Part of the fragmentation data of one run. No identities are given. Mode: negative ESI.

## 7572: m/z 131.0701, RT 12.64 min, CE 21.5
71.0663: 30; 71.0717: 25; 71.0750: 22; 74.9621: 13; 85.0644: 42; 87.0438: 100; 99.9242: 14; 109.8809: 14; 113.0237: 15; 113.9249: 44; 131.0701: 71

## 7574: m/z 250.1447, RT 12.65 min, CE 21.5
69.9369: 22; 69.9411: 7; 134.9864: 4; 177.9995: 3; 238.1372: 3; 250.1448: 100

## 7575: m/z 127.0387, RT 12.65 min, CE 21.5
70.9584: 100; 70.9627: 44; 83.0487: 92; 127.0388: 36

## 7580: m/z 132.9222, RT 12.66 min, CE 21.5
71.0651: 5; 100.9323: 6; 115.9194: 100; 132.9221: 15

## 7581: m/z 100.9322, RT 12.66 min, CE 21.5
50.0124: 1; 55.9921: 2; 57.0331: 2; 100.9322: 100

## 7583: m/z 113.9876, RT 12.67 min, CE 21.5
68.9942: 100; 69.9976: 76; 81.8717: 5; 82.0633: 5; 97.9301: 10; 113.9875: 16

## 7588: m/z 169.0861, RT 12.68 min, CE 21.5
71.0486: 8; 97.0640: 6; 112.8453: 4; 125.0592: 10; 125.0959: 100; 169.0859: 44

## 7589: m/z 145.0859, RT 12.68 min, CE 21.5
83.0487: 19; 99.0802: 9; 100.9322: 39; 101.0595: 16; 115.9194: 100; 116.9196: 9; 145.0858: 15

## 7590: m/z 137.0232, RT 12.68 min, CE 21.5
58.9407: 11; 93.0330: 90; 137.0232: 100

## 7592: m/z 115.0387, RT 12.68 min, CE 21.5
59.0123: 6; 68.9941: 30; 71.0673: 9; 71.0717: 15; 71.0749: 11; 97.9300: 10; 99.9244: 100; 115.0387: 7

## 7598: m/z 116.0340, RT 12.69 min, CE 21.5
73.0280: 10; 98.0234: 9; 99.9244: 100; 100.9245: 5

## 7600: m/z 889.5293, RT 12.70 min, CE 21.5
68.9942: 17; 112.9842: 100

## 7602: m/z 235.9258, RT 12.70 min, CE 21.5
105.8487: 12; 135.9929: 22; 137.0205: 12; 174.0093: 27; 176.0240: 65; 178.0401: 100

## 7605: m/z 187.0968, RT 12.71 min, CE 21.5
70.0649: 3; 70.0691: 9; 125.0959: 49; 126.0995: 2; 142.8973: 4; 143.1068: 3; 143.8978: 5; 158.8923: 7; 159.8931: 7; 187.0969: 100

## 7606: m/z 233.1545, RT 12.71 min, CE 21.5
50.9152: 1; 83.0488: 2; 89.9655: 1; 89.9997: 1; 99.0598: 1; 159.0650: 2; 233.1542: 100

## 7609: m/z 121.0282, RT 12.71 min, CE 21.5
70.7649: 12; 87.4659: 2; 92.6544: 3; 94.0284: 9; 121.0282: 100

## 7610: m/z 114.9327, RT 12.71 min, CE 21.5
51.9560: 6; 68.9942: 48; 71.0488: 10; 97.9299: 10; 99.9244: 82; 114.9327: 100

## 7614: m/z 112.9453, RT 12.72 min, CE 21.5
68.9943: 100

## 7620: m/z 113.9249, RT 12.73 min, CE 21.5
62.9440: 5; 68.9942: 95; 69.9976: 91; 70.0282: 6; 70.0451: 39; 78.9523: 4; 97.9299: 10; 113.9249: 100

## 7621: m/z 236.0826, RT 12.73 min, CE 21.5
91.9302: 22; 103.9186: 22; 174.0086: 20; 176.0244: 77; 178.0403: 100; 236.0840: 24

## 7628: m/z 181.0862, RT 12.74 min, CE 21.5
69.8846: 15; 97.8711: 13; 136.9825: 57; 137.0594: 41; 137.0948: 19; 139.0749: 41; 181.0861: 100

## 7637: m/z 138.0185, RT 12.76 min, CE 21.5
64.7771: 3; 67.5836: 3; 94.0282: 4; 97.2677: 10; 108.0203: 11; 138.0184: 100

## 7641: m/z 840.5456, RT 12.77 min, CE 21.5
68.9942: 10; 112.9843: 100

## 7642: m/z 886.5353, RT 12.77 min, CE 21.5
100.9322: 17; 115.9194: 43; 158.9745: 100

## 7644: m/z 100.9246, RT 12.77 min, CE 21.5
52.9768: 3; 100.9246: 100

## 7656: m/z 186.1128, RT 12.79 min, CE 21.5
125.0959: 70; 142.0945: 3; 142.8969: 7; 158.8920: 8; 169.0858: 5; 186.1127: 100

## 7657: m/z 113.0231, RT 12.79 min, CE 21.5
68.9943: 100

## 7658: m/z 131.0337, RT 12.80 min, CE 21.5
59.0122: 16; 85.0643: 39; 87.0436: 100; 99.9243: 19; 113.9248: 68; 131.0337: 45

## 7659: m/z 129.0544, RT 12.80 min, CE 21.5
85.0280: 100; 86.0596: 16; 99.9242: 21; 101.0230: 28; 129.0546: 52

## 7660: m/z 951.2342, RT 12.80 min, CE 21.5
91.0206: 77; 149.0085: 5; 165.0399: 100; 223.0280: 45; 239.0596: 38; 297.0476: 12; 313.0779: 7

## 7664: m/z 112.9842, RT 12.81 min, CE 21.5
68.9943: 100; 112.9843: 10

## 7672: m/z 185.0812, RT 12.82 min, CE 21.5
72.0649: 5; 97.0645: 7; 123.0803: 12; 125.0956: 32; 140.8988: 36; 141.0909: 100; 141.9523: 6; 156.8934: 49; 185.0814: 79

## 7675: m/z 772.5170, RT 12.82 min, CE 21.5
59.0124: 6; 71.0124: 6; 89.0229: 16; 101.0230: 8; 113.0230: 5; 119.0337: 12; 179.0553: 8; 546.4893: 21; 564.4999: 8; 726.5533: 100

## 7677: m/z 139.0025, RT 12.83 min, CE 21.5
56.0762: 25; 65.9863: 23; 84.0479: 24; 111.0073: 90; 139.0029: 100

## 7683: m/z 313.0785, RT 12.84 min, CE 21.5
71.0135: 10; 71.0176: 16; 75.0073: 84; 91.0207: 100; 106.9591: 6; 255.2324: 12; 297.0492: 9

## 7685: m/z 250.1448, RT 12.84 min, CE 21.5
131.8853: 2; 134.9858: 3; 192.8713: 2; 204.9792: 3; 250.1448: 100

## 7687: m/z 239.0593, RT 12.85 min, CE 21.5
60.8860: 4; 154.0623: 4; 195.1014: 6; 195.1382: 52; 223.0282: 100

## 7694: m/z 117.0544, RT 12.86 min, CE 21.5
73.0279: 13; 99.9243: 100; 100.9244: 16

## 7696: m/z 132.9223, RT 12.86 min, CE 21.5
100.9322: 6; 115.9194: 100; 116.9195: 5; 132.9222: 20

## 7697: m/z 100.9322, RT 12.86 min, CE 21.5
80.9211: 1; 98.8543: 1; 100.9321: 100

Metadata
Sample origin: Solanum lycopersicum
MS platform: Thermo Q Exactive Plus Orbitrap
Sample: treatment: control (no waterlogging); extract: isopropanol/chloroform/methanol lipid extraction; material: roots; method: C30 reversed phase, negative mode; strain: Moneymaker; chromatography: Reversed phase; Thermo Accucore C30 (150 x 2.1mm,2.6um)
Data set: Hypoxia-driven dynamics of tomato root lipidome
